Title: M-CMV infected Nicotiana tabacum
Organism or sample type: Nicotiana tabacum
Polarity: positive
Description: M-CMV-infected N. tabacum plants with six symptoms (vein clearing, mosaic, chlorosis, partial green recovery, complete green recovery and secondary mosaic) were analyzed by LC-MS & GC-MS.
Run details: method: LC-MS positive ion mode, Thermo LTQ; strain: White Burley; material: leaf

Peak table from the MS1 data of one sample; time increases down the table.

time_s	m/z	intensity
216	515.7	1.2e4
216	349.2	1.2e4
216	564.3	1.2e4
216	431.0	1.2e4
216	425.3	1.2e4
216	680.5	1.1e4
216	506.4	1.1e4
216	342.4	1.0e4
216	312.4	1.0e4
216	685.2	9.3e3
216	711.7	9.0e3
216	328.3	8.9e3
216	428.5	8.8e3
217	445.3	4.1e4
217	444.5	2.4e4
217	340.3	1.5e4
217	818.6	1.4e4
217	458.1	1.2e4
217	419.6	1.2e4
217	600.3	8.8e3
217	721.5	8.5e3
217	137.1	2.1e4
217	140.1	2.0e4
217	616.3	1.9e4
217	329.4	1.9e4
217	297.1	1.9e4
217	437.2	1.8e4
217	375.3	1.5e4
217	404.2	1.2e4
217	311.8	1.2e4
217	592.3	1.1e4
217	457.1	1.0e4
217	429.3	1.0e4
217	439.4	9.3e3
218	700.3	3.3e4
218	357.4	2.5e4
218	699.6	2.2e4
218	722.5	1.4e4
219	225.2	2.7e4
219	343.3	1.5e4
